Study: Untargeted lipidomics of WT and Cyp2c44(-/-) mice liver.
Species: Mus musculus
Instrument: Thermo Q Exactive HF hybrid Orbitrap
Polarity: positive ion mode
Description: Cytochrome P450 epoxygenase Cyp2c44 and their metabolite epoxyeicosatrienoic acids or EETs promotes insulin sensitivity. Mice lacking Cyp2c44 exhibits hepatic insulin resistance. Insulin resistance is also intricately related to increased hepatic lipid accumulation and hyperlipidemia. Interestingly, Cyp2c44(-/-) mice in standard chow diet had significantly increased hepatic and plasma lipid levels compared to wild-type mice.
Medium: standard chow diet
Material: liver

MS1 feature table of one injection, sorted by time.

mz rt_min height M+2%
457.2790 2.02 1.2e6 -
588.3721 2.02 1.2e6 -
528.3162 2.02 1.2e6 -
472.3263 2.02 1.2e6 -
514.3358 2.02 1.2e6 -
376.2691 2.02 1.1e6 -
578.3544 2.02 1.1e6 -
436.2901 2.02 1.1e6 -
413.2528 2.02 1.1e6 -
390.2851 2.02 1.1e6 -
664.3911 2.02 1.1e6 -
399.2739 2.02 1.1e6 -
479.3032 2.02 1.0e6 -
680.3860 2.02 1.0e6 -
646.3806 2.02 1.0e6 -
572.3429 2.02 1.0e6 -
429.2845 2.02 1.0e6 -
662.3754 2.02 9.9e5 -
503.3211 2.02 9.9e5 -
576.3744 2.02 9.8e5 -
544.3472 2.02 9.8e5 -
632.3652 2.02 9.8e5 -
387.2739 2.02 9.3e5 -
263.1636 2.02 9.3e5 -
419.2816 2.02 9.2e5 -
622.3799 2.02 9.2e5 -
483.2947 2.02 9.2e5 -
562.3593 2.02 9.1e5 -
553.2992 2.02 8.9e5 -
678.3702 2.02 8.9e5 -
313.2010 2.03 4.2e6 -
295.1904 2.03 3.9e6 -
422.2750 2.03 3.7e6 -
285.2061 2.03 3.4e6 -
416.3001 2.03 3.1e6 -
311.2217 2.03 2.7e6 -
346.2585 2.03 2.6e6 -
374.2900 2.03 2.5e6 -
299.2217 2.03 2.5e6 -
384.2368 2.03 2.4e6 -
477.2690 2.03 2.3e6 -
302.2326 2.03 2.0e6 -
267.1955 2.03 1.7e6 -
371.2427 2.03 1.6e6 -
463.2899 2.03 1.6e6 -
281.2112 2.03 1.5e6 -
327.2531 2.03 1.5e6 -
430.3159 2.03 1.4e6 -
384.2740 2.03 1.4e6 -
456.2949 2.03 1.4e6 -
293.2110 2.03 1.2e6 -
428.3000 2.03 1.1e6 -
239.2006 2.03 1.1e6 -
277.1794 2.03 1.1e6 -
648.3964 2.03 1.1e6 -
485.2738 2.03 1.0e6 -
369.2634 2.03 1.0e6 -
397.2583 2.03 9.1e5 -
419.2274 2.05 2.3e6 -
272.2220 2.06 8.7e6 -
237.1849 2.06 5.4e6 -
328.2481 2.08 2.3e6 -
345.2099 2.08 9.4e5 -
277.1434 2.09 1.5e6 -
457.1831 2.09 1.1e6 -
535.3106 2.11 1.2e6 -
326.2051 2.13 9.5e5 -
448.2176 2.13 9.4e5 -
251.2006 2.13 9.1e5 -
269.2112 2.15 1.8e6 -
289.1845 2.16 1.0e6 -
326.1962 2.20 2.0e6 -
310.2012 2.21 1.2e6 -
213.1848 2.21 1.1e6 -
237.1485 2.24 4.1e6 -
399.1414 2.24 2.8e6 -
352.1967 2.24 1.4e6 -
383.1675 2.24 1.3e6 -
219.1380 2.26 3.8e6 -
461.2741 2.26 2.2e6 -
494.2596 2.26 1.9e6 -
345.1909 2.28 1.8e6 -
323.2217 2.28 1.7e6 -
249.2061 2.30 1.4e6 -
305.1744 2.30 1.3e6 -
313.2373 2.32 9.3e6 -
432.2381 2.32 2.6e6 -
286.2378 2.32 1.2e6 -
415.2113 2.32 1.2e6 -
287.1639 2.32 8.8e5 -
274.2740 2.33 8.5e6 -
320.2069 2.35 5.4e6 -
316.2483 2.35 3.5e6 -
228.1959 2.35 1.5e6 -
355.2115 2.37 2.1e6 -
519.3159 2.37 9.8e5 -
267.2319 2.39 2.2e6 -
577.2806 2.39 2.0e6 -
225.1849 2.39 1.3e6 -
340.2116 2.40 2.4e6 -
265.2163 2.40 1.2e6 -
345.1671 2.40 1.0e6 -
325.2374 2.42 2.3e6 -
399.1415 2.44 1.8e6 -
342.2636 2.44 1.5e6 -
272.2584 2.44 1.5e6 -
356.2794 2.46 2.9e6 -
339.2530 2.46 1.5e6 -
337.2373 2.47 1.1e6 -
244.2272 2.51 4.1e6 -
358.2015 2.51 1.0e6 -
300.2534 2.53 5.3e6 -
333.2060 2.53 1.9e6 -
368.2425 2.53 1.7e6 -
287.2775 2.53 1.3e6 -
273.1849 2.55 4.5e6 -
283.2269 2.55 2.7e6 -
436.2539 2.58 4.7e6 -
403.2326 2.58 2.4e6 -
420.2591 2.60 6.9e6 -
221.1537 2.60 2.7e6 -
286.2741 2.62 6.5e6 -
313.3214 2.62 1.4e6 -
318.2640 2.64 1.7e6 -
288.2897 2.66 2.5e6 -
332.2797 2.69 7.0e6 -
285.2213 2.69 1.2e6 -
332.2433 2.71 2.2e6 -
326.2148 2.75 1.5e6 -
319.2268 2.75 1.3e6 -
383.2791 2.77 1.6e6 -
312.2534 2.77 1.3e6 -
363.2525 2.77 9.8e5 -
301.2162 2.77 9.0e5 -
295.2270 2.79 7.6e6 -
400.3056 2.79 2.5e6 -
293.1748 2.84 1.9e6 -
372.2742 2.86 2.0e6 -
325.2375 2.88 1.4e6 -
207.1380 2.90 3.6e6 -
327.0783 2.98 3.6e6 -
294.2066 2.99 2.4e6 -
221.1173 2.99 1.8e6 -
342.3003 2.99 1.5e6 -
277.1798 2.99 1.5e6 -
344.1048 2.99 1.2e6 -
416.3369 3.01 1.5e6 -
314.2690 3.05 8.5e6 -
279.2320 3.05 1.8e6 -
370.2949 3.07 1.2e6 -
272.2585 3.11 9.0e5 -
312.2898 3.13 2.3e6 -
309.2426 3.17 9.6e5 -
327.2532 3.19 2.7e6 -
344.2796 3.19 1.4e6 -
311.2582 3.19 1.1e6 -
304.3000 3.21 1.8e6 -
566.3240 3.24 2.9e6 -
458.3473 3.28 9.3e5 -
570.2828 3.30 5.8e6 6
479.2609 3.30 1.6e6 -
474.3058 3.32 8.4e6 -
524.2763 3.36 1.9e6 -
348.2381 3.36 1.2e6 -
394.2437 3.36 1.1e6 -
221.1173 3.38 7.3e6 -
277.1799 3.38 3.2e6 -
315.1357 3.38 1.5e6 -
203.1064 3.38 1.4e6 -
322.2376 3.38 1.1e6 -
353.2687 3.38 1.0e6 -
314.2325 3.39 1.1e6 -
500.2767 3.41 8.0e6 5
411.2740 3.41 9.0e5 -
298.2742 3.43 2.8e6 -
255.2320 3.43 2.1e6 -
638.3315 3.45 2.6e6 -
273.2286 3.45 2.2e6 -
621.3046 3.45 1.4e6 -
302.3055 3.47 4.0e6 -
546.2820 3.47 1.5e6 -
360.1808 3.51 2.8e6 -
343.1542 3.51 2.7e6 -
319.2269 3.51 1.7e6 -
301.2163 3.51 9.6e5 -
542.3237 3.53 8.1e6 -
570.2828 3.53 2.8e6 -
352.2481 3.53 1.9e6 -
518.3237 3.54 7.7e6 -
338.3055 3.56 1.4e6 -
422.3261 3.56 1.2e6 -
524.2763 3.56 1.0e6 -
355.2844 3.58 5.6e6 -
341.2688 3.58 9.7e5 -
372.3109 3.60 8.3e6 -
267.2320 3.60 4.0e6 -
519.3274 3.60 2.2e6 -
377.2662 3.60 2.0e6 -
370.2584 3.60 1.2e6 -
310.2014 3.62 6.8e6 -
